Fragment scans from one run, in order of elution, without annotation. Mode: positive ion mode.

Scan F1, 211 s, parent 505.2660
183.1790=2
210.1641=2
220.1051=6
238.1501=10
268.1310=3
285.1380=2
307.2231=3
335.2451=2
420.2631=41
421.2630=7
430.3421=2
432.2081=3
438.2460=2
439.3681=2
448.2321=100
449.2660=28
459.2410=3
460.2491=2
461.2621=4
468.1500=2
469.1410=2
476.2061=2
477.2641=32
478.2161=6
486.1701=6
487.2130=12
488.1690=2
495.4711=2

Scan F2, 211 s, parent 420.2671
153.1491=9
179.1141=1
183.1531=66
184.0450=6
185.1541=1
192.1021=2
208.1321=5
209.1431=2
210.1731=12
220.0360=16
220.8331=2
236.1621=11
238.1221=84
239.1431=15
256.0770=2
306.1360=1
307.1771=11
308.9661=1
323.1240=1
330.1600=1
332.8951=1
335.2171=77
336.1471=10
375.1841=2
392.2630=100
393.2031=24
402.3311=5
403.1421=3

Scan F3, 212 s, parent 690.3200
406.2771=6
407.2591=2
434.2511=15
435.2201=7
453.1920=2
491.2721=30
492.2261=8
508.2260=4
534.2900=10
535.2451=3
544.2551=1
561.5950=2
562.2610=64
563.2581=16
564.2250=2
601.2521=1
615.2841=4
632.6121=4
633.3130=100
634.2971=28
635.5621=2
644.2620=2
661.2081=1
662.3330=17
663.4191=7
671.2590=8
672.3281=11
673.3521=4

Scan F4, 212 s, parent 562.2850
325.3031=1
406.3681=2
434.2281=7
491.2761=100
492.2870=38
493.2450=1
506.3930=2
516.2630=1
534.3290=29
535.2651=10

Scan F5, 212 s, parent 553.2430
181.1311=2
183.1331=4
189.0671=24
190.0971=5
211.1080=4
212.0851=2
268.1441=14
269.1370=2
286.1141=85
287.0901=11
343.1091=34
343.9171=5
365.2071=12
366.1080=3
381.2180=3
382.1871=12
383.1780=4
438.2120=3
450.1501=6
455.4331=2
456.1601=100
457.1670=24
466.1790=39
467.2031=14
478.2650=5
496.2281=2
535.1810=7
536.1141=2

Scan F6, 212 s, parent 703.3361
409.2471=6
418.2050=100
419.2191=33
479.2540=8
535.1461=9
571.2820=7
587.1960=8
590.2260=5
601.3430=6
610.7640=6
614.7161=6
633.1061=5
636.3420=18
637.2420=20
638.1170=9
642.1030=6
658.1600=6
664.3140=5
666.3921=35
667.2661=36
668.3171=17
675.1830=10
676.0421=6
684.3380=39
685.3060=26
686.1241=31
693.1490=6
694.2341=13

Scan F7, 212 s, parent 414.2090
143.1010=2
169.1441=1
171.1051=8
208.1430=3
209.0811=1
226.1731=28
227.1381=3
243.2311=2
244.1121=12
245.1891=1
272.1281=5
283.1571=2
286.1660=2
299.2180=2
300.1030=100
301.0621=19
302.0311=3
311.1050=2
339.1651=4
396.1750=24
397.1620=5

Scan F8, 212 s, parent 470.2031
188.0951=1
188.9761=4
272.0090=2
297.1400=2
300.1571=38
301.2771=1
339.2120=1
350.1620=2
357.1381=8
366.0740=1
367.1120=1
370.1871=2
381.0911=3
385.2670=2
395.2391=12
406.1821=2
407.3230=1
412.9790=1
424.1400=12
425.2440=3
433.0201=4
441.2681=13
442.1660=37
443.1690=11
451.1981=19
452.2031=100
453.1841=27
454.0410=3

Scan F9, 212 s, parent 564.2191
220.0210=6
356.7770=6
385.1301=6
420.2050=6
450.1530=7
468.1920=11
475.2180=11
493.2710=18
494.1781=13
498.1501=12
499.0751=8
500.0891=9
504.1811=6
510.4401=10
511.2941=10
514.5370=9
516.2141=7
517.3181=9
526.6730=6
528.2250=30
529.1620=20
535.1440=7
536.2720=32
537.2081=8
546.2480=100
547.2551=84
548.1100=9
549.3561=8

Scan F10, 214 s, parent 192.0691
80.1101=1
93.0150=2
94.0290=2
103.0961=5
108.0431=2
118.0721=29
119.0241=2
120.1431=56
120.9861=2
136.1131=12
146.0691=58
147.0060=3
148.0981=69
149.0380=2
164.0720=100
165.0891=3
173.0161=2
174.0381=29
174.9910=2

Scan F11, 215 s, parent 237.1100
95.0641=20
102.0551=12
134.1311=15
140.0861=16
147.1181=81
148.0551=17
149.0801=16
164.0421=14
165.1090=15
175.1231=15
176.0520=27
177.0471=15
178.0190=12
190.0961=30
191.0940=33
192.1751=87
193.1091=49
194.1481=48
195.1110=20
200.0021=13
201.1301=15
207.0491=13
208.1321=42
209.1201=55
210.0930=19
218.1421=100
219.1271=87
220.0340=44

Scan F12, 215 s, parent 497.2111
155.0891=3
173.0661=7
212.0750=2
228.0840=1
268.2191=2
269.1400=2
270.0970=38
270.9780=6
309.1750=12
325.1711=4
327.1311=26
328.0681=5
337.1570=1
354.2401=2
364.2211=5
365.2331=2
382.1421=100
383.0860=13
384.0551=3
394.2800=6
400.2000=4
462.2281=1
479.1981=35
480.1781=9

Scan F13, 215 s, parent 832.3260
581.4421=17
607.3981=10
643.2570=10
645.1661=12
663.1461=10
687.1080=12
689.2211=15
717.2391=100
718.1901=52
719.2361=15
739.2001=9
765.2020=12
767.2570=14
777.2770=21
778.3611=11
787.3511=21
789.2220=12
795.2971=51
796.2820=54
797.3541=18
798.1340=8
803.1940=8
804.4310=10
813.3041=97
814.2850=92
815.2571=52
816.1671=9
823.6141=17

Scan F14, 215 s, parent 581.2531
285.1021=3
297.0181=2
340.0680=2
354.1750=3
366.2371=2
410.2630=2
411.1940=4
413.0330=2
439.0361=2
453.1581=6
454.1981=4
467.9700=2
479.2061=5
491.2530=2
497.7380=2
506.2490=3
510.2670=2
511.1950=2
524.2261=12
525.3290=2
536.2131=2
537.0470=3
545.1940=3
553.2681=22
554.2280=4
563.2701=100
564.1581=36
565.1400=3

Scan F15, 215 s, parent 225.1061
100.0891=10
112.0851=17
136.1111=20
141.0911=82
142.0560=6
151.0991=5
152.1290=8
153.0911=17
164.1501=7
165.1351=8
168.1321=6
168.9941=100
169.9980=14
178.0351=15
179.0851=15
180.0521=10
181.0970=6
182.0930=5
189.0800=7
190.0641=6
194.1181=23
195.0461=13
196.0631=22
197.1431=48
198.0860=11
206.0691=43
207.1131=40
208.1481=22

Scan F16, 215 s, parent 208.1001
81.0040=7
97.9690=2
100.0921=23
109.0930=49
110.0811=27
112.1231=27
124.0941=50
125.0481=3
126.0791=4
137.0370=11
140.1420=12
146.0921=2
147.0081=12
147.9901=5
151.1930=3
151.9910=13
161.1401=10
162.0860=8
163.0421=3
164.0881=100
165.0420=12
177.9991=5
179.1191=22
180.1661=36
181.0910=4
189.2181=13
190.1540=18
191.0591=3

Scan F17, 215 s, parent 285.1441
171.0420=5
173.1080=6
175.1621=5
183.0471=5
201.0721=16
207.1170=14
211.0640=6
214.1181=6
219.1001=11
220.0231=5
221.0741=6
225.1600=6
237.1531=15
238.1540=11
239.1261=11
240.0831=13
241.0671=7
242.0861=20
243.0920=9
249.1421=25
250.1081=6
255.1160=7
256.1631=28
257.1291=21
258.1771=14
266.0630=24
267.0580=100
268.0920=39

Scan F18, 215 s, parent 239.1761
148.0720=7
149.1101=48
150.0571=4
155.0491=2
156.8140=1
161.0671=11
170.0400=2
175.0821=3
180.0391=1
183.0240=4
184.9690=2
190.1771=4
191.0800=7
193.0630=2
194.2131=2
195.0130=4
196.0191=2
198.0170=1
203.1620=15
207.2590=1
210.0630=4
211.0130=3
212.0810=6
214.1281=1
220.2301=3
221.1361=100
222.0611=10
223.1161=2

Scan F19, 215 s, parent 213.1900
87.0350=1
101.8690=1
105.1291=100
106.0990=8
109.1081=32
121.0520=6
121.9951=3
135.1100=5
136.0750=1
139.9440=2
141.0930=4
143.1161=2
156.0501=8
157.8740=1
166.0851=4
167.9781=3
168.7940=1
169.8880=5
172.0291=6
177.1840=2
177.9170=2
185.2031=17
186.1261=15
195.1781=3
196.1330=5
198.1341=16
208.0341=1
209.1571=2

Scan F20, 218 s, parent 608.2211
266.1940=32
323.0920=18
405.0681=14
453.2541=12
462.2451=26
463.2010=12
489.1590=13
494.2010=12
515.0230=11
518.7161=14
535.3651=15
541.1351=21
542.0950=27
543.2371=18
548.4120=10
554.1190=13
555.1041=12
563.4230=12
571.2631=20
572.2350=49
580.0421=14
581.3051=12
589.2921=64
590.2270=100
591.3240=57
598.5171=18
599.7631=17
600.8160=14

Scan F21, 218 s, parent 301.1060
127.1020=12
147.0591=5
155.0651=37
198.1341=5
212.0640=1
226.1331=100
226.9941=2
244.1000=7
254.9781=1
283.1291=15
284.1400=5

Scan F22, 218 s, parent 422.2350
169.1910=7
180.9990=1
197.0191=8
198.0410=2
226.1731=10
249.3031=1
250.1180=5
251.9771=1
254.0450=15
280.1280=6
281.1080=1
335.0670=8
350.1120=3
359.1771=1
361.3120=1
376.2291=2
377.1051=3
394.2581=100
395.2740=23
404.2330=13
412.1530=2

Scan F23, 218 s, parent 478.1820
234.2241=6
269.0890=8
318.0211=7
334.3081=8
349.0101=6
351.0930=8
363.0100=7
365.2740=18
380.9951=6
404.2131=7
407.1400=14
410.2041=42
413.2501=14
415.0941=9
416.0831=7
424.1351=10
432.2910=9
434.1341=6
441.2081=9
442.3990=19
443.3831=13
450.4371=7
451.1831=22
459.1051=100
460.1671=66
461.1941=51
462.2101=12
468.3401=12

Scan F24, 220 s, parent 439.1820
295.1721=11
295.9680=1
373.1630=59
374.1100=5
403.1320=7
403.9571=1
420.3221=3
421.2071=100
422.1430=6

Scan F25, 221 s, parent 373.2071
108.0011=1
115.0470=1
117.0571=3
121.0920=1
122.1460=1
134.9980=4
136.0390=2
141.1610=5
159.0730=1
164.1751=43
165.1681=5
182.1211=1
187.0940=4
210.1690=23
211.0911=2
214.1011=15
215.1400=2
232.2211=1
250.0990=3
260.0831=78
261.0381=9
305.1860=2
317.2640=1
327.2251=100
328.2641=23
355.0481=2

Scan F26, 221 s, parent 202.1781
69.0891=1
72.0211=3
72.9481=3
85.0711=1
87.1091=1
95.0531=2
98.0361=7
100.1051=5
103.1030=1
116.0111=24
124.1051=6
142.0901=13
156.0511=4
160.0791=1
166.0711=6
174.1781=22
184.1441=100
185.0791=4

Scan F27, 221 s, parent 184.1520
57.0651=1
71.9601=1
73.0401=3
85.0551=4
86.0561=12
95.1121=5
112.1300=3
113.0590=2
124.1261=46
125.0831=2
142.0511=100
143.1061=4
156.0911=17
166.0571=39
167.1191=4

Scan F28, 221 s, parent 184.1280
73.0060=1
85.0671=3
86.0781=5
95.0380=2
100.1031=15
112.0921=15
113.0331=1
124.1581=20
138.0870=1
139.1621=1
140.0691=53
142.0951=100
143.1031=2
156.0991=14
166.0811=18

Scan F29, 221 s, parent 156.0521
57.0120=2
67.0470=1
70.0420=13
71.9560=4
81.9780=1
84.0111=4
85.0730=7
85.9920=9
88.1171=8
98.0591=4
110.0310=4
111.0110=3
112.0660=17
114.0780=13
124.1571=7
126.0300=12
127.0661=19
128.0701=21
136.0130=2
137.0581=9
138.0541=100
138.9611=7
139.9300=2
141.9480=2

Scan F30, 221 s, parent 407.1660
263.1121=14
264.0471=1
292.1021=3
293.1770=2
318.1250=1
332.2040=1
340.1301=1
341.1500=14
358.1711=2
359.1911=3
360.2411=1
362.0760=2
363.0690=1
364.1460=1
370.0770=1
371.0991=17
372.1180=2
377.0421=1
378.2450=2
379.2501=3
388.1451=11
389.2010=100
390.1671=11

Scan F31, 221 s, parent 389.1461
150.0871=2
166.1771=5
176.0880=2
196.0710=6
215.2481=2
244.0611=20
245.0991=3
246.0611=2
261.1430=3
263.1810=4
273.1390=3
276.0150=2
277.0601=2
292.1091=11
295.0531=3
301.1691=2
332.3721=2
341.1601=86
342.1931=14
343.1390=6
345.2131=2
353.0731=14
354.1731=5
361.0920=5
362.0601=3
370.0670=3
371.1541=100
372.0291=21

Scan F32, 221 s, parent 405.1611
243.2470=7
246.2420=7
248.1000=5
261.2010=16
264.0820=5
278.9451=7
291.1201=6
292.2431=27
307.9940=6
316.1811=6
328.0531=5
330.1051=7
333.0850=5
334.1511=9
339.1430=37
357.1390=14
359.1111=24
360.2001=19
361.1851=9
363.1471=6
369.1841=24
370.1460=15
375.1360=18
377.1811=20
377.9931=14
387.1541=100
388.1331=44
389.0271=6

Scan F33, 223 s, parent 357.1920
182.1271=2
210.1431=3
240.1481=1
258.2080=1
291.2191=3
293.1950=1
307.1861=1
309.1830=100
310.1260=4
311.1660=7
312.1160=1
321.2031=7
328.1400=1
329.2010=2
338.1660=5
339.1670=81
340.1501=6

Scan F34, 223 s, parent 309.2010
96.0331=1
105.0940=2
123.1000=3
127.1251=5
132.1361=2
133.0400=1
150.0771=84
151.0851=10
164.1011=18
165.0941=4
196.0971=13
197.0720=2
210.1321=82
211.1371=9
241.0971=2
263.2111=100
264.1501=21
264.9791=1
291.1240=4
292.0950=1

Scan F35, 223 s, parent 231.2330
72.0891=100
73.0820=1
84.0190=2
86.0761=5
116.0281=1
132.0831=30
163.0100=2
185.1271=27
190.1260=1
203.1491=7
204.2061=4
213.1391=20
214.0091=2

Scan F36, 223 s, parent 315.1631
120.1560=17
148.1191=34
160.0730=19
163.1530=13
199.8051=29
203.2321=16
205.0961=14
226.1731=15
242.1761=26
243.1590=13
245.1440=15
253.2340=17
255.0671=17
256.0741=62
256.9610=19
266.9451=32
268.0441=34
269.0170=31
270.0000=16
270.9011=34
271.9731=37
280.0440=21
286.2301=32
287.2440=53
288.1320=37
296.1561=49
297.1440=100
298.1770=74

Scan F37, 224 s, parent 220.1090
146.0801=7
146.9751=2
148.0631=7
149.1200=2
150.0531=3
158.0201=8
158.9281=2
160.0291=5
161.1020=3
162.1140=1
164.0981=11
172.0180=2
174.1151=100
175.1191=35
176.0851=19
177.0580=5
178.0681=7
179.0710=2
184.0831=8
185.0340=1
190.0871=2
191.0801=6
192.0951=12
193.1570=7
201.0961=6
202.1391=42
203.2061=14
204.1930=4

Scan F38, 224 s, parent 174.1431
95.9930=2
109.0450=4
119.0910=3
129.0720=1
132.1311=4
132.9841=5
134.0290=2
144.9751=1
146.0761=100
147.0741=47
148.0950=4
151.9511=3
158.1281=21
159.0080=2
159.9851=7
168.1910=1

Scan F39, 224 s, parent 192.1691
70.0571=4
74.0150=1
109.0260=2
120.1541=2
121.1090=4
122.1251=2
123.0750=13
123.9860=1
134.0230=1
135.0491=3
135.9820=1
137.0640=1
145.0860=2
146.0831=3
147.0611=3
149.0941=6
150.1701=12
151.1050=3
163.0870=3
164.1091=20
165.1541=6
174.1331=3
175.1111=100
176.0911=5
177.1071=1

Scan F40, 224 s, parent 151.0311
53.9230=2
80.0251=2
82.0000=2
91.8901=3
93.0070=4
94.0490=9
95.9810=3
106.0451=9
107.0541=30
108.0660=16
109.0501=15
110.0720=4
119.1460=1
121.1581=33
122.1231=72
123.1091=53
124.1191=10
124.9251=6
132.0961=10
133.0841=100
134.0700=36

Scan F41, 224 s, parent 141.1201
54.9130=1
69.9971=45
71.0131=3
79.9850=2
85.9541=5
96.1101=93
98.0230=15
111.9330=2
113.0611=100
114.0430=11
123.0180=4
124.8740=1

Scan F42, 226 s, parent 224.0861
122.0910=2
124.0410=2
125.0360=10
141.0360=1
150.0410=1
152.1101=6
168.0261=13
178.1270=2
179.2051=2
180.1210=1
181.0671=1
193.1110=1
194.0871=100
195.1731=14
196.1551=5
197.1531=3
205.1481=3
206.0941=6
207.1891=2

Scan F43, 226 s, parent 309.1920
96.0810=2
105.0510=3
116.9600=1
121.9941=1
123.0290=1
127.0481=6
132.0911=4
133.0430=3
135.0890=2
150.1181=99
151.0261=16
164.1511=24
165.1391=6
166.0881=2
195.2501=3
196.1351=12
197.1421=3
210.1121=100
211.0951=20
241.2541=3
262.1941=2
263.1941=99
264.1671=31
267.3351=2
281.1131=2
282.1011=1
291.1451=10
292.1031=3

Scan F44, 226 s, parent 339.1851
177.1811=1
179.0740=1
194.1650=1
207.2311=1
210.1151=2
212.1661=2
240.0680=2
241.0831=6
272.1640=2
273.2161=2
275.1590=4
279.1111=2
280.0890=2
291.1501=100
292.1581=19
293.1211=8
294.0941=5
295.0811=1
297.0740=2
302.1571=2
308.1821=2
309.1671=45
310.2041=10
311.1671=13
312.0261=2
320.2430=10
321.2041=49
322.1631=14

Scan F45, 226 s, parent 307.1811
96.0620=6
108.0641=4
114.0500=2
117.0860=6
135.0781=6
161.9380=2
164.1011=97
164.9801=4
166.1630=3
180.9580=2
192.1580=4
194.1660=86
195.0671=10
196.1260=7
210.0991=100
211.0661=11
212.1031=4
232.9930=2
234.1481=3
239.1321=10
239.9880=2
251.1371=11
261.1261=34
262.0321=7
280.3230=3
285.7761=2
289.1251=4
291.3420=2

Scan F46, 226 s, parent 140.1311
55.9780=1
71.0780=1
81.9901=2
93.1190=2
95.0771=6
96.1241=10
96.9790=4
98.0881=7
105.0241=1
112.0601=14
120.1500=3
122.1501=100
123.1041=7

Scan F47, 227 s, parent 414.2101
143.1521=2
169.0421=3
171.0331=15
171.9950=2
208.0911=2
226.1301=20
226.8970=3
242.1051=3
243.1261=5
244.1681=27
245.2091=2
272.0911=5
286.1501=25
287.0831=2
300.1360=100
301.0740=19
302.1351=2
311.1640=3
312.0500=1
339.1591=24
340.1721=2
396.0840=27
397.1861=7

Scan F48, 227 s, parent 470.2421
171.0781=1
187.0500=1
188.0521=2
188.9290=1
272.0020=2
282.0351=1
299.2161=1
300.1251=36
300.9940=6
350.1341=3
356.1551=2
357.1160=5
358.0920=1
367.1100=7
368.0531=3
386.1601=2
395.1381=7
424.2251=11
425.2601=5
433.0891=1
434.1180=2
441.1740=2
442.2050=34
443.1641=9
451.1940=8
452.2141=100
453.2621=19
453.9600=1

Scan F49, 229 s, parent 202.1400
72.0170=3
73.0020=2
90.0671=1
95.1051=2
98.0331=7
100.0321=4
116.0431=23
124.1020=7
142.0780=12
156.0691=5
160.0511=2
166.0611=6
174.1221=21
184.1181=100
185.1431=5

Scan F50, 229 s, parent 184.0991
73.0090=2
85.0550=3
85.9851=13
95.0491=4
100.0610=2
112.0731=2
113.0121=2
124.0681=41
142.0521=100
143.0620=5
156.0441=12
166.0461=28
167.0971=2

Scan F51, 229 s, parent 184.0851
72.9701=3
86.0591=9
95.0171=2
100.0940=2
112.0950=2
113.0931=2
124.0921=32
140.0701=3
142.0331=100
143.1311=1
156.1431=11
166.0451=21
167.0611=1

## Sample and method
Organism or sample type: Trichophyton erinacei
Instrument: Orbitrap Fusion
Study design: Culture broth extracts of the dermatophyte Trichophyton erinacei type strain were profiled by LC-MS and molecular networking to detect beta-lactam antibiotics. A pure penicillin G standard was run for comparison.
Medium: Sabouraud dextrose broth
Material: culture broth extract
Extract: HP-20 resin, acetone eluate
Strain: IMI 101051
Title: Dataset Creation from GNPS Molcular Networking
